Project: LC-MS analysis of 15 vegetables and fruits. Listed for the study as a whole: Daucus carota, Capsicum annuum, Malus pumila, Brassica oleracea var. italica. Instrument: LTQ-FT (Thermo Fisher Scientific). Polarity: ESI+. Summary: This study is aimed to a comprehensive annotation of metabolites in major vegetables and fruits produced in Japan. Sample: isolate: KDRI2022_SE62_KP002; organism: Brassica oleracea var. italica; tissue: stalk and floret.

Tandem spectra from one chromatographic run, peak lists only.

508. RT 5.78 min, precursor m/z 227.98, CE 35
(181.92 34)|(186.91 999)
(200.02 53)|(209.02 39)
(210.03 126)|(210.99 42)

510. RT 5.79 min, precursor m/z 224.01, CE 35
(80.78 24)|(97.91 20)
(125.91 20)|(139.07 24)
(163.95 49)|(176.09 20)
(178.13 128)|(182.34 161)
(182.97 999)|(188.02 34)
(193.94 29)|(195.88 77)
(200.85 69)|(204.06 26)
(205.99 421)|(207.09 207)
(207.96 350)|(210.25 30)

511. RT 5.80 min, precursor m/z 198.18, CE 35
(66.81 154)|(68.87 330)
(71.88 193)|(78.96 193)
(80.94 457)|(82.91 999)
(85.94 184)|(92.93 387)
(94.89 398)|(96.85 899)
(99.97 236)|(106.95 571)
(108.94 159)|(110.90 307)
(114.00 296)|(121.01 490)
(124.06 111)|(125.00 125)
(127.94 223)|(135.02 150)
(138.98 117)|(142.05 105)
(151.77 105)|(156.04 97)
(156.98 200)|(170.00 133)
(180.03 300)|(181.07 135)

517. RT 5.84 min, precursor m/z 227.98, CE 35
(182.13 27)|(186.80 999)
(209.14 31)|(210.09 86)

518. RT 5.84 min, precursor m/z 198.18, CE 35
(66.87 102)|(68.87 493)
(70.97 111)|(71.94 163)
(78.88 191)|(80.86 464)
(82.82 999)|(85.93 118)
(92.93 364)|(94.94 602)
(96.86 879)|(99.90 310)
(107.01 442)|(108.83 186)
(110.88 480)|(114.06 217)
(121.00 400)|(124.97 321)
(128.01 373)|(134.99 183)
(139.03 144)|(142.02 140)
(156.14 221)|(156.90 145)
(163.17 227)|(169.99 106)
(179.94 462)|(181.02 108)

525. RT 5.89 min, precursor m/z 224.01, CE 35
(163.92 28)|(178.08 137)
(179.21 24)|(179.99 24)
(182.82 999)|(195.24 25)
(196.04 116)|(200.85 77)
(204.98 37)|(206.03 359)
(207.13 149)|(208.05 222)
(208.90 37)|(210.05 22)

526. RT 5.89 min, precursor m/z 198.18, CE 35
(66.83 154)|(68.86 412)
(70.97 119)|(71.93 197)
(78.84 254)|(80.95 524)
(82.94 823)|(85.93 226)
(92.97 496)|(94.88 392)
(96.88 999)|(99.93 393)
(106.87 686)|(108.92 115)
(110.77 516)|(113.97 343)
(121.01 439)|(124.02 89)
(124.98 222)|(128.05 211)
(135.02 194)|(138.99 109)
(152.01 109)|(155.92 182)
(156.83 149)|(163.03 119)
(170.08 96)|(180.03 350)

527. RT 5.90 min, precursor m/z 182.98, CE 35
(141.78 999)

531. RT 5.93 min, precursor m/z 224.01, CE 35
(150.11 39)|(154.17 30)
(155.95 21)|(164.18 22)
(177.99 131)|(182.82 999)
(188.01 23)|(195.33 52)
(196.09 88)|(200.74 70)
(205.45 49)|(206.05 371)
(206.99 151)|(208.01 153)
(209.10 21)

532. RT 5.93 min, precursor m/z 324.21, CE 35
(212.09 25)|(213.01 33)
(268.12 404)|(269.18 999)
(307.22 51)

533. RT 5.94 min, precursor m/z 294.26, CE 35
(172.94 65)|(248.95 999)
(249.96 37)|(252.10 29)
(252.92 91)|(253.81 43)
(275.86 122)|(277.07 26)

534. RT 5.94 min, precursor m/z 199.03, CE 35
(66.80 154)|(68.84 410)
(71.92 134)|(78.95 169)
(80.89 311)|(82.94 858)
(85.93 211)|(92.90 237)
(94.97 373)|(96.06 148)
(96.89 700)|(99.95 246)
(106.84 323)|(108.95 147)
(110.93 598)|(113.97 248)
(120.99 310)|(125.02 170)
(128.01 195)|(135.00 159)
(139.15 146)|(153.05 189)
(157.95 457)|(162.99 443)
(171.08 154)|(180.21 172)
(181.09 999)|(181.93 125)

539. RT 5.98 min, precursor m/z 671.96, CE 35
(341.18 49)|(488.21 480)
(559.46 227)|(594.85 293)
(607.54 304)|(625.67 202)
(628.53 82)|(631.12 178)
(639.77 167)|(650.22 416)
(653.27 999)|(654.21 765)
(660.42 734)

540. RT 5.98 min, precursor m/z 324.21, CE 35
(212.15 26)|(213.07 21)
(268.18 400)|(269.23 999)
(306.99 49)

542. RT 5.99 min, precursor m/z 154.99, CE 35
(113.76 999)

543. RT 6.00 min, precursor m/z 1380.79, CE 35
(1301.15 999)

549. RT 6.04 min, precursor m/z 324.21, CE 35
(213.14 29)|(268.12 302)
(269.12 999)|(306.96 22)

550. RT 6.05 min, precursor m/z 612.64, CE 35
(282.19 265)|(356.97 245)
(372.45 449)|(506.14 147)
(530.51 204)|(532.46 715)
(564.65 614)|(566.48 999)
(576.66 303)|(592.45 722)
(593.08 668)|(594.94 252)

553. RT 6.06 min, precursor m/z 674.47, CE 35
(535.37 283)|(627.60 527)
(632.01 657)|(638.05 999)
(643.28 626)|(656.54 259)
(674.56 252)

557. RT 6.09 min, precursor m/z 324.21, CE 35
(211.97 29)|(268.12 999)

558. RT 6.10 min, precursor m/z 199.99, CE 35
(153.88 32)|(158.82 999)
(182.03 76)

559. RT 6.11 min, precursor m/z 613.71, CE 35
(439.82 201)|(518.36 214)
(550.96 360)|(567.24 252)
(575.75 290)|(577.75 391)
(579.31 434)|(590.70 344)
(592.10 395)|(595.58 999)
(596.75 380)|(597.39 470)
(600.42 437)|(602.74 126)
(613.80 293)

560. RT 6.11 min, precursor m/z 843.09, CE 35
(778.19 353)|(796.87 294)
(801.77 999)

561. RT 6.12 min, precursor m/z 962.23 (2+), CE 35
(905.78 999)

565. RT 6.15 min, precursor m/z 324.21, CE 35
(212.08 23)|(268.12 999)

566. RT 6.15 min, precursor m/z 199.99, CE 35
(154.06 26)|(158.88 999)
(171.98 25)|(182.03 83)

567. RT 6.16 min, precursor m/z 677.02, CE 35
(292.30 402)|(578.26 352)
(615.68 454)|(617.90 999)
(618.82 177)|(630.37 152)
(641.02 199)|(658.86 637)
(667.94 683)|(676.86 262)

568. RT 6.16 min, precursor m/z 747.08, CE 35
(352.13 185)|(613.18 223)
(684.47 369)|(700.63 195)
(713.21 342)|(726.33 999)
(729.72 562)|(741.97 558)

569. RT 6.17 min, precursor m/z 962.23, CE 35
(955.02 999)

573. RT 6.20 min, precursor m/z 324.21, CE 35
(212.08 30)|(268.12 999)

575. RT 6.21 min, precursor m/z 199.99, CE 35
(154.06 36)|(158.00 26)
(158.85 999)|(172.09 21)
(181.98 72)

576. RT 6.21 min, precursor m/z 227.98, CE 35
(186.92 999)|(192.20 22)
(200.10 21)|(209.02 43)
(210.06 64)

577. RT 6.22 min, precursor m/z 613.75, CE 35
(355.15 999)|(380.21 395)
(484.03 474)|(531.79 689)
(535.06 903)|(540.20 402)
(559.00 864)|(567.40 253)
(572.08 593)|(593.05 413)
(595.24 262)|(604.33 737)

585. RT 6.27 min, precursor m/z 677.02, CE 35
(509.52 470)|(536.85 141)
(539.02 332)|(547.48 157)
(569.75 331)|(621.35 241)
(630.98 174)|(647.31 297)
(652.70 202)|(657.08 177)
(659.41 999)

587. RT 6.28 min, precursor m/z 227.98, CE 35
(163.85 21)|(181.96 58)
(186.93 999)|(200.09 46)
(209.10 45)|(210.11 58)

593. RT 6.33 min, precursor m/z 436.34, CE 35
(148.97 48)|(166.74 48)
(260.64 42)|(278.80 50)
(390.97 999)|(418.05 33)

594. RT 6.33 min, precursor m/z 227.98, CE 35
(182.02 41)|(186.82 999)
(209.10 48)|(209.98 85)

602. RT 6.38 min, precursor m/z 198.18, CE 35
(66.84 220)|(68.94 523)
(70.89 99)|(71.89 125)
(78.88 282)|(80.83 522)
(82.85 902)|(85.87 162)
(92.91 495)|(94.91 407)
(96.84 999)|(99.99 378)
(106.92 519)|(108.87 109)
(110.91 333)|(113.92 397)
(120.94 556)|(125.01 217)
(128.03 290)|(134.94 205)
(137.81 139)|(139.23 112)
(142.15 117)|(152.02 110)
(156.18 240)|(156.99 172)
(163.06 121)|(180.06 523)

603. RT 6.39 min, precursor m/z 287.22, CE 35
(124.76 133)|(134.78 59)
(149.02 58)|(158.93 138)
(174.76 220)|(177.11 123)
(185.18 68)|(186.90 118)
(188.94 79)|(198.97 289)
(216.00 111)|(217.28 93)
(224.96 183)|(226.97 118)
(229.26 131)|(231.03 102)
(240.98 189)|(243.14 207)
(245.67 789)|(246.69 316)
(250.85 77)|(259.06 214)
(264.52 223)|(266.21 188)
(267.03 104)|(269.16 999)
(269.94 77)|(286.95 86)

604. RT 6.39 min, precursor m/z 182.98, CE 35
(141.75 999)|(164.99 23)

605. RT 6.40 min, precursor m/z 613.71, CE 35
(281.94 63)|(283.24 141)
(344.28 220)|(353.14 106)
(585.46 74)|(589.07 205)
(593.74 138)|(594.68 63)
(598.47 323)|(599.64 209)
(601.91 999)|(604.24 143)
(609.01 462)

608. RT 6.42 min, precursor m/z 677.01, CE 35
(568.33 999)|(619.01 403)
(630.90 803)|(632.11 279)
(645.74 420)|(658.95 679)
(659.76 292)|(672.76 384)

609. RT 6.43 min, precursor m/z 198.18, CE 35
(66.85 119)|(68.89 542)
(71.95 182)|(78.88 205)
(80.95 519)|(82.83 902)
(84.86 122)|(85.80 214)
(92.83 363)|(94.87 508)
(95.84 112)|(96.94 999)
(99.95 313)|(106.98 609)
(109.00 163)|(110.99 323)
(114.02 256)|(120.97 428)
(124.99 217)|(127.93 347)
(135.06 181)|(139.01 202)
(152.00 247)|(156.07 159)
(156.94 130)|(163.01 147)
(170.09 118)|(180.09 351)

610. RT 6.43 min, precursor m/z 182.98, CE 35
(141.81 999)

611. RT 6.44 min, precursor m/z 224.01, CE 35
(110.78 23)|(122.05 23)
(149.92 20)|(164.98 49)
(168.05 20)|(176.01 63)
(178.01 226)|(180.06 73)
(181.53 36)|(182.88 999)
(187.98 39)|(194.07 30)
(196.09 136)|(200.70 63)
(204.03 24)|(206.04 516)
(207.03 142)|(208.04 370)
(209.18 30)|(210.16 29)

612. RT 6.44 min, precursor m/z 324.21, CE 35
(212.08 29)|(268.08 384)
(269.15 999)|(283.71 22)
(307.19 27)

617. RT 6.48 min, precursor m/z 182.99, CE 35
(141.79 999)|(164.99 23)

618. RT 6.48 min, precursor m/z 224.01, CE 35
(140.82 22)|(141.99 23)
(152.90 40)|(164.12 57)
(165.11 31)|(167.01 29)
(178.06 158)|(179.93 42)
(181.80 61)|(182.83 999)
(196.06 83)|(200.80 69)
(205.08 60)|(206.09 317)
(206.98 205)|(208.03 307)

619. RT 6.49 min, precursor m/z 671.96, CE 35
(574.76 215)|(580.72 143)
(582.33 388)|(626.16 133)
(627.66 359)|(632.29 248)
(635.84 238)|(641.88 90)
(644.55 305)|(650.90 181)
(672.22 999)

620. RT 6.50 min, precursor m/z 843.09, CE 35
(780.63 406)|(803.34 271)
(807.76 261)|(819.81 999)
(824.31 296)|(828.55 314)

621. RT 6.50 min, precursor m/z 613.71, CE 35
(355.04 269)|(356.16 166)
(484.15 227)|(523.38 219)
(526.82 999)|(555.56 494)
(566.86 200)|(567.82 145)
(593.07 324)|(596.00 371)
(599.32 299)
